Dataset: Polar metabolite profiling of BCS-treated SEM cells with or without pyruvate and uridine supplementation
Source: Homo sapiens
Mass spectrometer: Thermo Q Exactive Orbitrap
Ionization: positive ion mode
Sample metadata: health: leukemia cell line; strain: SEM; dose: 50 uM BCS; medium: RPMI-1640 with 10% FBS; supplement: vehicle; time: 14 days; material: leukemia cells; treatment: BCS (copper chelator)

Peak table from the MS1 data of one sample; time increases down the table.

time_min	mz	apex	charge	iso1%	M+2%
0.66	237.195	5.0e5	1	15	-
1.07	182.190	2.2e5	-	-	-
1.17	211.180	4.6e4	-	-	-
1.67	179.125	1.7e5	-	-	-
1.69	387.287	3.8e5	-	-	-
1.69	361.272	2.2e5	-	-	-
1.69	862.547	2.1e5	1	79	-
1.69	389.303	1.7e5	-	-	-
1.69	771.506	1.1e5	-	-	-
1.69	502.243	7.9e4	-	-	-
1.72	339.287	4.5e5	1	30	-
1.72	816.568	3.7e5	-	-	-
1.72	599.501	3.6e5	1	38	-
1.72	280.262	3.3e5	-	-	-
1.72	860.533	2.7e5	1	55	-
1.72	909.539	2.2e5	1	66	-
1.72	864.564	1.7e5	-	-	-
1.72	932.616	1.5e5	-	-	-
1.72	601.516	1.5e5	-	-	-
1.72	867.507	1.4e5	-	-	-
1.72	214.090	1.3e5	-	-	-
1.72	363.288	1.2e5	-	-	-
1.74	100.509	4.5e5	-	-	-
1.74	90.064	4.1e5	-	-	-
1.74	87.839	4.1e5	-	-	-
1.74	684.547	3.8e5	-	-	-
1.74	777.552	3.6e5	-	-	-
1.74	774.533	3.2e5	-	-	-
1.74	575.500	3.1e5	-	-	-
1.74	876.550	3.0e5	1	72	-
1.74	721.499	2.5e5	-	-	-
1.74	87.950	2.0e5	-	-	-
1.74	930.599	1.8e5	-	-	-
1.74	865.570	1.8e5	-	-	-
1.74	655.561	1.8e5	-	-	-
1.76	676.294	5.9e5	-	-	-
1.76	85.393	5.5e5	-	-	-
1.76	882.593	4.8e5	1	62	-
1.76	722.504	3.9e5	1	55	-
1.76	691.306	3.7e5	-	-	-
1.76	648.623	3.1e5	-	-	-
1.76	646.251	2.8e5	-	-	-
1.76	80.502	2.7e5	-	-	-
1.76	85.170	2.7e5	-	-	-
1.76	83.616	2.5e5	-	-	-
1.76	85.505	2.5e5	-	-	-
1.76	536.503	2.0e5	-	-	-
1.76	83.392	1.7e5	-	-	-
1.79	820.613	5.3e5	1	68	-
1.79	884.606	5.2e5	-	-	-
1.79	371.313	4.8e5	-	-	-
1.79	880.580	4.8e5	1	47	-
1.79	81.504	4.5e5	-	-	-
1.79	684.195	4.2e5	-	-	-
1.79	92.732	4.1e5	-	-	-
1.79	429.287	3.4e5	-	-	-
1.79	92.508	3.4e5	-	-	-
1.79	685.195	3.4e5	-	-	-
1.79	190.049	3.0e5	-	-	-
1.79	728.551	2.9e5	-	-	-
1.79	846.588	2.7e5	-	-	-
1.79	686.193	2.6e5	-	-	-
1.79	759.212	2.5e5	-	-	-
1.79	738.501	2.4e5	-	-	-
1.79	818.561	2.4e5	-	-	-
1.79	610.178	2.1e5	-	-	-
1.79	611.178	2.0e5	-	-	-
1.81	700.564	5.8e5	-	-	-
1.81	466.172	5.8e5	-	-	-
1.81	820.577	5.5e5	-	-	-
1.81	822.629	4.4e5	-	-	-
1.81	89.617	4.3e5	-	-	-
1.81	92.956	4.0e5	-	-	-
1.81	81.617	3.6e5	-	-	-
1.81	740.551	3.4e5	-	-	-
1.81	764.549	3.2e5	-	-	-
1.81	758.212	3.0e5	-	-	-
1.81	88.288	2.4e5	-	-	-
1.81	85.173	2.3e5	-	-	-
1.84	728.516	5.9e5	-	-	-
1.84	312.325	5.3e5	-	-	-
1.84	81.392	5.2e5	-	-	-
1.84	89.840	4.4e5	-	-	-
1.84	818.597	4.3e5	-	-	-
1.84	84.731	4.0e5	-	-	-
1.84	664.523	3.9e5	-	-	-
1.84	462.965	3.7e5	-	-	-
1.84	783.595	3.6e5	-	-	-
1.84	888.637	3.5e5	-	-	-
1.84	765.552	3.2e5	-	-	-
1.84	82.955	2.1e5	-	-	-
1.84	71.085	1.8e5	-	-	-
1.86	78.173	5.7e5	-	-	-
1.86	864.634	5.7e5	1	60	-
1.86	82.951	5.2e5	-	-	-
1.86	78.503	4.9e5	-	-	-
1.86	392.252	4.8e5	-	-	-
1.86	712.519	4.2e5	-	-	-
1.86	81.617	4.1e5	-	-	-
1.86	84.283	3.9e5	-	-	-
1.86	86.950	3.6e5	-	-	-
1.86	87.509	3.6e5	-	-	-
1.86	303.230	3.5e5	-	-	-
1.86	824.644	3.2e5	-	-	-
1.86	85.841	3.0e5	-	-	-
1.86	81.169	3.0e5	-	-	-
1.86	82.727	2.9e5	-	-	-
1.86	83.062	2.6e5	-	-	-
1.86	698.505	2.6e5	-	-	-
1.86	205.085	2.3e5	-	-	-
1.86	81.729	2.2e5	-	-	-
1.86	88.508	1.7e5	-	-	-
1.89	319.225	4.9e5	-	-	-
1.89	692.514	4.6e5	-	-	-
1.89	305.246	4.3e5	-	-	-
1.89	415.209	3.9e5	-	-	-
1.89	460.201	3.8e5	-	-	-
1.89	437.371	3.6e5	-	-	-
1.89	221.116	3.3e5	-	-	-
1.89	890.651	3.3e5	-	-	-
1.89	650.433	3.0e5	-	-	-
1.89	322.293	2.8e5	-	-	-
1.89	438.376	2.6e5	-	-	-
1.89	98.984	2.5e5	-	-	-
1.89	86.065	2.2e5	-	-	-
1.89	78.779	2.2e5	-	-	-
1.89	708.484	1.9e5	-	-	-
1.91	78.285	5.3e5	-	-	-
1.91	444.030	5.1e5	-	-	-
1.91	277.200	4.9e5	-	-	-
1.91	306.124	4.8e5	-	-	-
1.91	265.179	4.4e5	-	-	-
1.91	368.262	4.3e5	-	-	-
1.91	308.278	4.1e5	-	-	-
1.91	353.077	3.7e5	-	-	-
1.91	281.173	3.6e5	-	-	-
1.91	84.731	3.2e5	-	-	-
1.91	159.065	3.1e5	-	-	-
1.91	841.637	2.6e5	-	-	-
1.91	331.000	2.6e5	-	-	-
1.91	299.160	2.5e5	-	-	-
1.91	267.194	2.4e5	-	-	-
1.91	136.021	1.7e5	-	-	-
1.91	123.116	1.6e5	-	-	-
1.93	749.576	5.4e5	-	-	-
1.93	162.076	5.1e5	-	-	-
1.93	501.113	4.9e5	-	-	-
1.93	260.164	4.8e5	-	-	-
1.93	294.226	4.5e5	-	-	-
1.93	354.246	3.2e5	-	-	-
1.93	237.184	2.3e5	-	-	-
1.96	106.013	5.8e5	-	-	-
1.96	101.059	5.7e5	-	-	-
1.96	785.641	4.3e5	-	-	-
1.96	729.585	4.3e5	-	-	-
1.96	387.191	4.0e5	-	-	-
1.96	310.221	3.3e5	-	-	-
1.96	316.210	3.2e5	-	-	-
1.96	296.205	3.0e5	-	-	-
1.96	572.331	2.9e5	-	-	-
1.96	155.106	2.7e5	-	-	-
1.96	749.612	2.6e5	-	-	-
1.96	782.591	2.5e5	-	-	-
1.96	85.394	2.5e5	-	-	-
1.96	439.350	2.0e5	-	-	-
1.96	247.226	2.0e5	-	-	-
1.98	191.164	5.8e5	-	-	-
1.98	279.179	5.0e5	-	-	-
1.98	384.293	4.5e5	-	-	-
1.98	255.158	4.2e5	-	-	-
1.98	278.093	3.7e5	-	-	-
1.98	123.080	3.7e5	-	-	-
1.98	290.170	3.6e5	-	-	-
1.98	225.148	3.5e5	-	-	-
1.98	359.147	3.4e5	-	-	-
1.98	233.174	3.3e5	-	-	-
1.98	269.138	2.8e5	-	-	-
1.98	256.226	2.6e5	-	-	-
1.98	249.184	2.1e5	-	-	-
2.01	235.153	5.5e5	-	-	-
2.01	193.158	5.1e5	-	-	-
2.01	209.153	5.0e5	-	-	-
2.01	167.106	4.6e5	-	-	-
2.01	502.291	4.5e5	-	-	-
2.01	175.148	3.2e5	-	-	-
2.01	165.054	3.2e5	-	-	-
2.01	185.117	2.8e5	-	-	-
2.01	256.154	2.7e5	-	-	-
2.01	115.075	2.7e5	-	-	-
2.01	370.277	2.6e5	-	-	-
2.01	137.096	2.5e5	-	-	-
2.01	508.374	2.5e5	-	-	-
2.01	272.185	2.3e5	-	-	-
2.01	517.329	2.1e5	-	-	-
2.01	111.091	2.0e5	-	-	-
2.03	211.169	5.3e5	-	-	-
2.03	378.985	4.9e5	-	-	-
2.03	326.252	4.4e5	-	-	-
2.03	221.137	3.6e5	-	-	-
2.03	482.322	3.2e5	-	-	-
